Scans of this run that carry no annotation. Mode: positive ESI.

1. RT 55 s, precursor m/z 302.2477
54.9630 6
93.0541 5
99.0411 100
102.0701 6
140.9700 8
213.0591 16
302.2450 22

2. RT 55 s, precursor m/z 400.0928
56.9891 54
58.9270 11
70.9750 34
72.0031 13
85.0890 28
88.1181 52
100.9630 52
111.0580 43
129.0290 39
141.0620 13
142.9001 18
146.9060 22
179.1820 19
198.9641 31
199.9800 51
213.0631 15
213.9880 27
214.9061 21
240.9151 11
246.8780 13
258.9550 100
277.0340 16
299.0450 12
309.9330 21
329.2840 13
356.1801 21
382.1800 34
383.1440 14

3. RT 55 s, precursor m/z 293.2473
56.9940 7
58.9210 13
71.0801 13
85.0890 5
95.0311 9
97.1040 5
101.0680 100
109.0510 6
111.1151 5
123.1290 11
135.1000 7
139.0190 5
149.0330 16
202.0161 7
209.0021 10
236.8870 4
275.2581 6

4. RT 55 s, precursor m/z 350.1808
56.9871 19
70.9930 11
79.9751 9
99.0210 100
100.1200 23
112.0181 15
113.0680 13
116.9830 15
133.1730 23
147.0101 32
148.1420 32
149.1721 16
155.8140 10
164.1230 21
171.0730 70
192.1300 8
202.0520 10
226.9090 13
228.9420 23
229.9951 22
231.2051 15
260.1650 15
280.8191 16
291.6910 26
305.7000 10
306.1090 12
315.3000 9
331.8470 15

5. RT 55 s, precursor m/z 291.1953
56.9381 100
58.9350 41
81.0650 15
83.0480 9
88.9750 11
95.0440 12
99.0940 12
105.0670 22
108.9530 11
119.0190 14
121.0051 91
123.0120 27
134.9570 22
137.1250 19
138.9471 10
146.9571 15
148.9720 15
161.0761 8
165.0850 11
173.1890 12
179.1021 10
197.0610 35
200.9370 16
216.9230 8
219.1121 11
245.1400 15
263.0150 8
272.9970 32

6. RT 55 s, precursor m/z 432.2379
86.0481 5
89.0931 14
91.0771 9
92.0720 5
98.9560 20
100.8831 6
119.0770 100
133.1010 11
135.0960 20
153.1360 5
166.9630 8
187.1670 10
195.0630 6
215.0750 7
228.0030 5
236.1020 6
262.9561 6
314.3260 5
318.8930 6
335.9011 8
344.1060 10
360.2200 12
360.9210 10
371.9690 5
403.9360 9
412.0391 5
414.2300 41
415.0720 7

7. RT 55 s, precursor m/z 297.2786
54.9020 33
57.0180 23
68.9651 17
71.0151 14
72.9911 29
80.9611 15
82.9790 11
85.0810 6
91.0830 29
93.1040 9
95.0690 6
97.0810 11
109.1400 6
111.0490 9
123.0391 9
125.0551 5
133.0860 6
149.0580 8
186.9681 5
210.9980 6
224.9910 40
225.9280 9
226.9861 100
229.0570 11
264.8721 6
279.1880 7
280.9470 12
282.9531 21

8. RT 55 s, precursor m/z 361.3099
56.9520 23
93.0210 21
96.9720 18
99.0150 25
99.9771 16
108.9020 33
113.0631 16
114.8881 16
123.1160 27
125.0881 16
129.0380 100
138.8930 21
143.1260 15
162.9620 35
164.0220 18
165.0501 16
175.0451 27
185.0370 48
193.0660 14
204.8740 43
219.1171 18
243.1140 14
245.1261 15
256.1001 26
261.1510 23
263.0480 31
299.2450 16
319.0521 17

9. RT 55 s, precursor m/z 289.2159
56.8920 16
62.9911 11
73.0891 14
80.9740 19
83.1090 13
85.0010 9
90.9261 16
93.0721 12
95.0440 21
96.9730 15
99.0520 100
111.0090 13
123.1480 18
125.0311 19
133.0860 18
145.0060 13
151.0780 9
157.0161 13
162.9660 27
173.0570 11
175.0211 11
191.2091 10
209.0331 10
227.1471 14
229.1960 12
243.0520 18
261.2030 9
271.0270 27

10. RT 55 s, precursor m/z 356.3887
56.9810 39
68.9121 10
71.0631 27
73.0800 88
74.0251 22
83.0531 9
86.0770 11
86.9181 17
91.0121 58
100.9841 10
110.9370 17
115.0070 12
123.0541 10
148.9460 11
177.0240 17
190.1810 8
210.1901 10
249.1740 37
253.1201 12
268.0210 12
269.0871 11
270.1030 19
280.0150 8
285.0361 43
286.0121 100
299.0880 13
339.3890 16
339.7890 9

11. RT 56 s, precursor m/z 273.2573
68.9681 38
81.0680 23
84.9491 27
95.0330 38
100.0750 17
109.0150 40
119.0791 31
123.0290 28
129.0170 14
135.0930 59
145.1531 40
146.8620 15
148.9831 27
150.8981 16
156.9390 26
159.0220 26
160.9230 22
171.0420 18
175.1361 42
189.2131 55
197.0620 39
198.9070 22
199.9310 20
213.1100 27
214.9930 53
217.0201 26
231.0231 19
255.0340 100

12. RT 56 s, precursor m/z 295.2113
56.9440 6
72.9990 13
91.0280 28
225.0500 100
227.0271 13

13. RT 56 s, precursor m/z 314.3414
54.9781 86
78.9220 7
81.0751 53
91.0411 99
92.0441 61
99.0530 12
149.0291 38
150.0441 32
225.0941 100

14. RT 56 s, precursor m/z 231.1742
44.9060 26
54.9771 30
56.9911 70
68.9810 41
81.0580 41
87.0821 29
92.9910 46
95.0910 36
101.0541 26
105.0480 45
109.0950 41
110.8740 50
118.9851 45
131.1011 42
132.9390 48
135.1460 39
141.0351 26
147.0490 30
157.0380 67
159.0141 37
161.1460 100
171.0800 61
172.7991 26
175.1710 26
185.1041 69
187.2000 31
203.1251 53
213.2381 49

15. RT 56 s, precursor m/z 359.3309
54.9240 11
99.0471 100
100.0461 40
149.1120 4
177.1030 4
226.1021 6
237.9570 5
270.1450 17
341.1260 4

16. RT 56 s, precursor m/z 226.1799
54.9361 100
72.9741 19
83.0760 52
209.0390 6

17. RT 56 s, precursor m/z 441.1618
98.9891 100
352.1850 33
395.1170 5

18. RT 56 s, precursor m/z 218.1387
44.9201 21
54.8980 16
55.9910 6
83.0001 13
83.9820 19
100.0400 100
100.9800 15
101.9941 6
111.0270 24
112.0141 32
113.1420 4
128.9721 7
130.0630 8
137.0530 4
154.9671 15
156.0410 44
173.0330 5
174.0940 25
182.9920 5
200.0970 7

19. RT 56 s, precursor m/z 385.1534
73.0881 30
74.9221 10
90.9611 35
93.0681 11
98.9330 8
149.0370 24
167.0450 31
169.1190 15
221.1080 18
223.1271 28
224.7820 12
225.1380 64
226.0640 33
226.9630 100
228.0001 9
228.9070 11
239.0860 35
240.1120 15
240.8510 21
241.1660 18
245.9930 14
282.9020 8
297.1971 17
297.8950 10
299.0940 18
300.8520 23
301.2240 11
368.9351 17

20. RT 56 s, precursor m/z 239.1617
44.9011 43
55.0530 6
57.0030 23
58.8960 11
69.0420 9
70.9120 11
72.9231 30
80.9880 7
83.0290 6
85.0560 8
88.9611 39
91.0060 51
104.9620 38
107.0301 7
109.0260 13
109.9701 6
111.0260 6
119.0800 7
123.0810 19
125.0970 8
133.0940 14
137.1701 9
149.0940 12
160.9670 5
162.9311 12
179.0180 6
210.9280 6
221.1100 100

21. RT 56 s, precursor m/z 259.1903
54.9251 37
56.9430 36
68.9300 15
70.9791 27
83.0460 23
85.0120 14
85.9041 15
99.0420 42
101.0400 37
111.0201 58
123.1490 18
129.0671 61
129.8880 14
135.0301 25
136.9090 14
139.1050 17
156.9850 14
158.9390 62
166.8790 42
175.1240 61
185.1410 37
188.9680 22
199.0220 14
203.0720 19
212.9880 63
215.0721 100
216.9390 18
222.9290 13

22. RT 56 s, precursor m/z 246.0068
54.9670 18
57.0040 5
57.9200 5
69.0120 49
72.9071 5
85.0790 8
95.0311 5
97.1050 11
99.0240 8
100.9581 5
109.0890 7
110.9991 13
111.8590 5
113.9330 9
115.0831 100
141.9830 5
147.0990 5
159.9670 11
161.9080 39
164.0740 7
168.9650 5
211.1400 7
215.9390 7
218.0800 12
223.0641 13
235.8990 5

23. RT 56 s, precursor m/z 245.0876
54.9481 50
55.9310 20
56.9900 10
72.9250 11
82.9820 28
84.0581 26
85.9350 18
95.0730 13
96.9321 13
99.0180 61
109.1301 15
111.0411 14
115.0951 21
144.9580 57
146.9531 12
158.9991 15
160.9461 60
161.9711 11
162.8871 83
171.0311 24
181.1131 11
189.1480 11
203.9980 100
214.9340 14
216.9690 53
219.0130 22
221.9610 99
227.1870 11

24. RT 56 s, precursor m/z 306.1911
54.9440 8
72.9650 9
99.0320 100
111.1370 5
164.0400 12
165.0721 9
288.0741 6

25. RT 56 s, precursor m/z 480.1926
72.9870 28
151.0871 35
167.9961 25
168.9960 22
171.8121 22
223.0450 100
224.7690 21
225.0770 32
226.0760 34
226.9191 96
229.0591 50
239.9570 22
241.0491 90
242.0360 23
243.1021 63
294.8990 26
297.0830 34
298.8430 35
299.3051 27
300.9051 42
303.0721 22
355.0611 22
355.7220 27
357.1911 22
369.1700 21
371.3210 24
373.0370 43
427.0590 22

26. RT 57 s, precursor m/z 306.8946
71.0371 5
99.0971 15
99.8950 4
105.0690 5
112.9200 4
120.9830 100
125.0551 6
135.0120 4
137.0620 5
162.9640 6
170.8100 4
177.1341 7
213.1170 42
247.1551 6

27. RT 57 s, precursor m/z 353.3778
57.0030 37
69.0900 24
70.9690 54
83.0540 27
85.0600 36
87.0240 9
97.1041 46
99.0520 100
100.0520 45
101.0750 17
125.0190 12
126.8281 10
136.9440 9
141.0760 16
143.1240 10
145.0031 15
157.0870 19
185.1581 11
189.0770 9
195.1090 18
255.2300 9
267.3100 12
279.1630 17
292.8450 10
294.9420 17
297.1700 10
334.7680 11
335.2461 39

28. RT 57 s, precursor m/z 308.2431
57.0230 48
58.9491 40
73.0911 11
80.9660 10
85.0250 9
87.0000 7
88.9690 8
101.0270 100
111.9430 6
114.9121 6
117.0560 17
120.9511 25
128.8820 24
149.9350 8
158.8150 8
167.0320 11
172.9360 6
177.0881 6
181.0030 10
187.0180 8
213.2490 12
214.1981 10
219.8520 6
248.9770 26
275.9831 6
284.9900 10
290.1140 22
290.9150 9

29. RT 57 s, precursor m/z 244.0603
54.9641 84
72.9700 25
83.1100 100
84.9201 7
111.9531 10
129.9671 4
132.0560 6
159.9290 23
215.8121 8
226.1500 6

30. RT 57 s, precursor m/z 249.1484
54.9060 12
56.9350 47
58.9780 37
81.0401 15
83.0831 9
95.0320 25
98.9830 9
105.0001 15
109.1250 20
115.0470 12
121.0810 12
123.0670 13
133.0920 15
137.0430 27
146.9571 10
148.9780 9
150.9270 10
157.0870 10
160.1000 13
161.0210 100
163.0010 10
165.0100 10
175.0040 15
189.1170 12
193.0571 73
203.2211 17
212.9591 11
231.1830 23

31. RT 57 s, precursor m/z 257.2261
54.9641 30
57.0380 74
69.1000 16
82.9101 13
84.9801 18
88.1030 13
94.9500 20
105.0200 12
108.0730 100
109.0750 31
111.1321 14
113.0511 14
120.9800 17
122.0370 31
122.8690 17
133.0561 15
136.0840 91
137.0790 11
141.1580 28
142.0960 29
155.0670 19
173.0690 12
183.1540 18
186.9830 11
197.2150 12
210.9710 16
229.0681 11
239.0531 26

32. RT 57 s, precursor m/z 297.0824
54.9351 30
55.9241 10
56.9260 34
73.0031 33
74.0110 20
80.9470 23
88.0740 28
89.0630 11
91.0281 34
91.8831 11
97.0060 17
99.0251 33
109.0270 10
141.0010 16
141.9830 14
196.1261 14
213.2441 15
214.1680 12
226.0060 57
226.8600 85
227.9780 100
230.0140 22
244.8060 10
262.1640 13
267.8611 19
270.0350 16
280.1161 22
283.9540 22

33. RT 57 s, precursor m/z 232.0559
54.9780 28
56.8990 32
69.0220 12
83.0790 25
97.0790 16
97.9831 18
99.0321 42
100.1341 43
104.8640 16
111.1090 22
119.1320 13
121.9280 19
133.1651 12
136.9831 13
146.0911 14
148.1390 19
150.1521 21
161.0291 15
168.9890 22
173.1920 15
174.0721 38
186.1450 15
190.2040 19
204.1160 100
205.9020 11
206.2470 16
214.1010 13
222.0001 13

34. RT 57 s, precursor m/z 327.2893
56.9250 5
58.9820 6
67.0240 6
95.0531 10
98.9830 100
152.9300 24
171.1620 5
174.9880 15
215.0670 6
228.2011 4
232.9700 23
251.0131 10
309.1271 9

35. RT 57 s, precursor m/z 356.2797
56.9930 23
68.9791 11
73.0071 71
74.0751 31
91.1050 55
92.0971 20
95.0860 6
96.9561 10
108.0480 12
109.0101 8
128.0951 5
130.9800 6
161.1300 17
176.0320 7
177.0780 7
185.0100 7
189.1371 7
226.0701 7
249.0880 22
253.0740 14
254.0591 6
269.9280 9
274.2770 6
275.0881 7
284.9611 20
285.9641 100
301.9720 6
339.3400 8

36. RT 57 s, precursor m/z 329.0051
60.0090 5
64.9541 6
66.9931 6
83.0720 12
88.0940 9
91.0840 100
97.1280 7
98.9220 61
148.9870 54
153.1700 5
167.1431 6
174.9480 7
190.9961 9
201.1940 4
217.0451 5
223.1030 33
225.1960 5
227.0300 7
237.0451 6
238.9561 14
240.2590 6
240.9990 14
242.1420 6
249.1060 5
277.3221 7
285.7350 10
311.8790 13
312.7431 6

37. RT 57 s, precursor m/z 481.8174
81.0980 24
91.1130 26
124.9490 37
164.1930 31
187.1970 31
220.9430 33
226.9350 25
230.9410 24
277.7211 34
300.0730 39
311.8761 31
321.2520 24
339.1741 28
345.9451 24
377.8080 28
393.8060 28
406.9890 32
407.6590 84
408.0381 100
409.6550 24
410.0030 39
413.8980 32
424.7400 36
425.1490 32
425.8450 76
426.2220 34
461.8620 25
464.1420 28

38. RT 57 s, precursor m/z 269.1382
54.9420 18
55.8960 14
58.9711 5
71.0630 14
82.9620 5
87.9900 4
99.0380 100
100.0180 86
103.0720 4
124.1290 5
158.1200 28
209.9200 4
224.0620 6
228.0761 7
229.1120 4
234.7330 4

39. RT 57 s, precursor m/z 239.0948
46.0501 12
57.0030 23
66.9720 22
71.8961 10
72.9961 39
88.9951 12
90.9970 37
92.1040 28
95.0620 9
103.0470 27
105.1031 24
108.8820 19
113.1090 11
116.9131 11
121.0921 10
126.1310 14
132.9280 10
150.1320 14
153.8960 11
158.0311 42
163.0871 14
165.0990 11
177.0461 19
180.9861 9
183.0410 10
211.9641 18
222.0070 100
222.9630 16

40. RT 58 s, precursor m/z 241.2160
54.9901 80
56.9800 100
69.0310 59
71.0250 58
80.9130 23
83.0470 93
85.0920 26
91.0030 30
92.9660 37
95.0040 47
96.9650 46
100.0631 62
105.0200 30
107.1310 34
109.0760 56
110.9801 28
114.1360 32
125.0701 24
138.9150 27
149.1600 30
158.9111 34
181.0240 41
184.7901 27
195.1331 33
196.9341 42
213.0990 56
215.0670 30
223.1361 68

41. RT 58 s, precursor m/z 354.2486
56.9410 10
58.9980 48
71.1030 8
72.9690 7
82.9890 7
87.0890 100
88.1080 10
95.0720 5
97.0490 12
98.9750 8
101.1111 8
103.0400 23
111.9980 10
117.0850 11
179.9980 5
209.2120 7
209.8061 6
219.1850 6
224.8280 8
240.1041 7
254.2760 4
261.2291 10
265.1250 4
275.9600 5
291.9460 5
306.1490 8
326.0280 6
336.0961 9

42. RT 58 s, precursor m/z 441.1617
59.0100 34
74.9190 6
85.0490 6
87.0410 6
99.0770 100
100.0820 41
110.9300 6
128.1200 6
151.1680 6
175.1491 7
191.1571 5
224.1870 7
245.0700 9
282.9410 13
285.2340 6
287.0650 8
301.0820 17
316.2560 10
319.0921 6
351.9650 8
353.1160 15
362.1340 5
367.7631 8
369.8420 7
384.8210 7
396.8010 5
417.1060 6
424.3381 6

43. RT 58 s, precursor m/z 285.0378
57.0201 25
66.9540 11
69.0350 14
70.9400 15
80.9701 13
83.0201 19
85.0200 9
88.0651 49
95.1201 12
97.0460 16
99.0130 100
124.9730 12
131.8820 10
142.0670 65
143.1181 41
144.0031 59
160.0011 64
161.0211 40
170.1211 10
175.1211 13
213.1500 9
213.9811 16
215.8340 16
225.0710 11
243.9370 10
257.2721 10
267.3040 11
269.0190 34

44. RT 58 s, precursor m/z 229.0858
54.9490 9
69.0660 16
88.0820 6
95.0370 4
100.0431 100
108.0691 17
115.0320 8

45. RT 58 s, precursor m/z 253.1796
56.9860 41
58.9321 22
71.0250 20
85.9221 45
87.0510 33
90.9531 19
95.0690 83
98.9460 73
109.0210 23
111.1131 20
132.9551 19
137.0051 20
140.9970 29
142.0181 50
160.9461 54
171.9850 22
177.0330 39
179.0120 18
195.0330 52
198.0030 22
208.0210 25
208.9430 25
218.1610 39
226.2260 34
229.0280 23
229.8690 84
230.8011 30
236.0930 100

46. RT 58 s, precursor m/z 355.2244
73.0321 60
91.0611 73
268.9171 16
285.0020 100

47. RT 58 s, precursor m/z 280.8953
69.0860 20
73.0100 59
83.0051 18
86.9921 8
91.0741 45
95.0671 8
105.0181 8
109.1120 14
111.1031 11
119.0431 11
123.1120 14
133.0950 8
135.0210 9
139.1420 10
149.1220 10
150.1810 15
150.9880 12
161.1681 8
163.0070 10
165.0640 13
193.1181 8
221.0171 9
225.0290 14
235.2081 13
263.1281 17
264.8111 37
265.1920 16
266.9580 100

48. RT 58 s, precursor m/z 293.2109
56.9650 11
58.9570 17
69.0451 5
81.0070 5
83.1080 6
84.0481 6
101.0110 100
102.0151 9
109.1050 6
123.1150 16
137.1620 8
145.0441 6
149.1440 9
163.0390 5
181.0240 4
219.0180 4
275.1170 14

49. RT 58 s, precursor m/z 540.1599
91.0791 45
133.1100 31
222.9980 25
278.1551 37
285.1640 26
299.1161 47
301.1160 100
301.9751 50
302.9310 40
303.2600 23
315.9120 23
345.7451 22
361.1170 30
385.7840 29
398.0650 22
417.8781 24
419.0530 52
433.2991 28
435.3070 41
440.0790 27
443.4650 34
443.7850 31
444.9040 43
465.8600 23
486.1460 38
505.2891 33
507.2350 25
513.7960 23

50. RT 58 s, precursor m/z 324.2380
56.9000 7
57.9981 8
58.9620 63
86.8690 17
97.0430 9
99.0410 10
100.9511 37
113.0520 8
115.0650 36
130.8510 7
133.0270 8
158.8700 11
163.1581 11
163.9461 23
173.0271 8
174.9400 8
181.1360 9
182.8720 9
197.0040 8
211.9120 10
226.1061 7
228.7951 11
232.9650 8
240.1060 7
263.9100 11
281.8900 11
306.0820 13
324.2361 100

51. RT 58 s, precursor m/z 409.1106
71.0980 6
100.9591 11
127.9781 6
165.0090 5
173.0010 8
193.1700 5
201.7801 7
204.8680 13
228.9630 100
229.9200 65
230.8560 6
231.2600 6
238.1220 6
244.9790 10
266.9720 7
270.8150 30
271.2530 9
271.9880 97
278.9531 5
280.1731 6
292.3050 6
297.6931 7
302.0531 11
338.4080 5
349.7470 5
350.1240 8
361.9780 6
369.8240 7

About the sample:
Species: Homo sapiens
MS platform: Orbitrap Eclipse
Material: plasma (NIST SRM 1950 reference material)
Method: MS/MS in quadrupole linear ion trap
Project: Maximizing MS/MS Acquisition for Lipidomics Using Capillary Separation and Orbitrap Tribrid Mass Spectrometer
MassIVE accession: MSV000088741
